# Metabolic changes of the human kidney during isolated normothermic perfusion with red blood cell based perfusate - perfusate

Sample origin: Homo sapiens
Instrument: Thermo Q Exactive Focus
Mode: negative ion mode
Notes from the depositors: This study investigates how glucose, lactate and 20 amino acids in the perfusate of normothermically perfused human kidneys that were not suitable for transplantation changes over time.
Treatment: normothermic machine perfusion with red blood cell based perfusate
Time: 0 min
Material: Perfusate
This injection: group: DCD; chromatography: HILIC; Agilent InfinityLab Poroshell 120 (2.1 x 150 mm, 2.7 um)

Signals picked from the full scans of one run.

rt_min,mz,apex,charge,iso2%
11.01,196.885,5.1e4,-,-
11.01,138.074,3.4e4,-,-
11.01,228.049,3.3e4,-,-
11.02,139.080,8.6e4,-,-
11.02,179.073,4.3e4,-,-
11.02,102.056,3.8e4,-,-
11.02,159.095,6.0e4,-,-
11.02,385.096,5.4e4,-,-
11.02,173.998,5.2e4,-,-
11.02,531.012,4.1e4,-,-
11.03,302.005,3.5e4,-,-
11.04,391.045,9.0e4,-,-
11.04,202.035,8.2e4,-,-
11.04,360.111,4.4e4,-,-
11.04,190.036,4.2e4,-,-
11.04,125.900,3.3e4,-,-
11.05,439.107,9.3e4,-,-
11.05,445.968,5.5e4,-,-
11.05,533.009,4.2e4,-,-
11.05,98.966,3.6e4,-,-
11.05,173.499,2.7e5,-,-
11.05,444.970,7.5e4,-,-
11.05,140.986,5.5e4,-,-
11.05,446.966,3.7e4,-,-
11.06,393.662,6.0e4,2,-
11.07,122.032,4.3e4,-,-
11.07,204.051,3.1e4,-,-
11.08,677.039,1.5e5,1,53
11.08,290.947,5.1e4,-,-
11.08,173.999,4.2e4,-,-
11.09,174.040,1.4e5,-,-
11.09,338.017,7.8e4,-,-
11.09,202.072,4.5e4,-,-
11.09,339.014,4.4e4,-,-
11.09,88.012,4.0e4,-,-
11.10,487.128,9.2e4,-,-
11.10,157.025,4.9e4,-,-
11.10,75.008,3.4e4,-,-
11.10,249.098,3.3e4,-,-
11.11,115.040,1.9e5,-,-
11.11,476.083,8.5e4,-,-
11.11,117.056,4.8e4,-,-
11.11,335.034,4.4e4,-,-
11.11,649.193,3.4e4,-,-
11.11,384.045,1.6e5,-,-
11.11,201.025,1.3e5,-,-
11.11,159.066,1.0e5,-,-
11.11,115.004,8.0e4,-,-
11.11,119.070,4.7e4,-,-
11.11,411.020,4.6e4,-,-
11.11,688.143,4.1e4,-,-
11.11,134.054,3.2e4,-,-
11.12,98.956,1.1e5,-,-
11.12,291.219,6.6e4,-,-
11.12,583.173,5.1e4,-,-
11.12,600.138,5.1e4,-,-
11.12,329.193,5.0e4,-,-
11.12,147.030,1.6e5,-,-
11.12,290.951,7.2e4,-,-
11.12,428.001,4.3e4,-,-
11.12,644.091,3.1e4,-,-
11.13,328.869,6.4e4,-,-
11.14,156.523,2.0e5,-,-
11.14,157.021,1.9e5,-,-
11.14,205.072,8.0e4,-,-
11.14,159.114,5.7e4,-,-
11.14,163.955,3.9e4,-,-
11.14,247.093,1.7e5,-,-
11.14,92.034,1.6e5,-,-
11.14,273.073,1.1e5,-,-
11.14,643.089,9.0e4,-,-
11.14,391.057,6.6e4,-,-
11.14,486.060,3.7e4,-,-
11.15,294.091,7.0e4,-,-
11.15,343.066,7.0e4,-,-
11.15,315.254,4.6e4,-,-
11.15,321.040,8.7e4,2,-
11.15,291.215,7.0e4,-,-
11.15,164.067,3.8e4,-,-
11.16,161.045,2.2e5,1,-
11.16,646.256,5.6e4,-,-
11.16,122.033,4.5e4,-,-
11.16,308.552,3.7e4,-,-
11.16,88.040,1.0e5,-,-
11.16,212.005,4.6e4,-,-
11.16,96.986,3.4e4,-,-
11.17,92.975,5.1e4,-,-
11.18,114.934,3.9e4,-,-
11.18,358.143,4.3e4,-,-
11.19,105.019,1.7e5,-,-
11.19,369.060,4.9e4,-,-
11.19,203.104,4.1e4,-,-
11.19,285.041,3.3e4,-,-
11.20,504.994,6.2e4,-,-
11.20,119.000,5.2e4,-,-
11.20,165.515,3.5e4,-,-
11.21,332.027,7.0e4,-,-
11.21,473.075,5.4e4,2,-
11.21,465.995,4.9e4,-,-
11.21,377.025,4.7e4,-,-
11.21,505.040,3.9e4,-,-
11.22,130.948,1.4e5,-,-
11.22,147.066,1.2e5,-,-
11.22,425.017,8.7e4,-,-
11.22,143.071,7.2e4,-,-
11.22,169.976,6.1e4,-,-
11.22,159.939,5.6e4,-,-
11.22,187.072,5.5e4,-,-
11.22,393.043,4.4e4,-,-
11.22,265.148,3.8e4,-,-
11.22,146.054,3.8e4,-,-
11.22,659.568,3.2e4,-,-
11.22,494.049,2.0e5,2,-
11.22,687.139,1.8e5,-,-
11.22,157.050,1.5e5,-,-
11.22,721.066,1.4e5,1,-
11.22,165.009,1.3e5,2,-
11.22,164.510,1.1e5,-,-
11.22,88.040,8.6e4,-,-
11.22,423.038,6.9e4,-,-
11.22,366.985,5.0e4,-,-
11.22,244.001,4.8e4,-,-
11.22,77.298,4.6e4,-,-
11.22,411.033,4.0e4,-,-
11.23,311.018,8.2e4,-,-
11.23,337.019,7.9e4,-,-
11.23,340.021,6.1e4,-,-
11.23,311.169,3.7e4,-,-
11.23,472.573,1.3e5,-,-
11.23,98.967,5.4e4,-,-
11.23,140.986,5.2e4,-,-
11.23,168.006,4.8e4,-,-
11.23,144.030,3.2e4,-,-
11.24,421.042,2.0e5,1,-
11.24,166.509,5.8e4,-,-
11.24,638.095,4.0e4,-,-
11.24,96.986,3.5e4,-,-
11.25,131.035,1.9e5,-,-
11.25,290.946,5.0e4,-,-
11.25,328.866,5.0e4,-,-
11.25,946.144,4.1e4,-,-
11.25,164.067,3.2e4,-,-
11.26,174.992,3.2e4,-,-
11.26,123.027,5.2e4,-,-
11.27,125.900,3.2e4,-,-
11.27,416.096,1.4e5,-,-
11.29,96.986,3.4e4,-,-
11.29,122.033,3.9e4,-,-
11.30,386.039,3.4e4,-,-
11.31,140.917,2.0e5,-,-
11.31,186.986,5.5e4,-,-
11.32,229.012,5.5e4,-,-
11.32,416.597,4.9e4,-,-
11.32,187.025,4.1e4,-,-
11.33,99.006,2.9e5,-,-
11.33,100.985,6.2e4,-,-
11.34,122.907,1.2e5,-,-
11.34,168.050,9.9e4,-,-
11.34,420.027,4.8e4,-,-
11.34,370.061,4.4e4,-,-
11.34,76.970,4.3e4,-,-
11.35,175.036,6.1e4,-,-
11.35,310.054,3.6e4,-,-
11.37,461.980,1.7e5,-,-
11.37,171.006,1.6e5,-,-
11.37,463.978,1.6e5,-,-
11.37,565.188,1.5e5,-,-
11.37,418.031,1.3e5,-,-
11.38,126.056,6.3e4,-,-
11.38,163.025,2.5e5,-,-
11.38,96.986,3.5e4,-,-
11.39,226.072,3.5e4,-,-
11.39,790.244,6.4e4,-,-
11.40,136.991,5.0e4,-,-
11.40,247.990,4.9e4,-,-
11.40,566.157,4.7e4,-,-
11.40,245.015,4.6e4,-,-
11.40,861.267,4.1e4,1,-
11.41,154.062,1.6e5,-,-
11.41,645.188,4.0e4,-,-
11.41,316.116,1.1e5,-,-
11.41,110.985,7.7e4,-,-
11.41,142.979,5.7e4,-,-
11.41,296.038,3.3e4,-,-
11.41,549.167,3.1e4,-,-
11.42,190.036,5.7e4,-,-
11.42,304.067,3.2e4,-,-
11.42,159.030,5.3e4,-,-
11.42,221.066,4.3e4,-,-
11.42,125.900,3.7e4,-,-
11.43,167.983,7.1e4,-,-
11.44,232.979,4.1e4,-,-
11.44,96.977,3.9e4,-,-
11.44,403.076,3.8e4,-,-
11.44,122.033,3.4e4,-,-
11.44,95.980,8.9e4,-,-
11.44,119.001,4.8e4,-,-
11.44,214.048,4.1e4,-,-
11.44,331.114,3.8e4,-,-
11.44,229.002,3.1e4,-,-
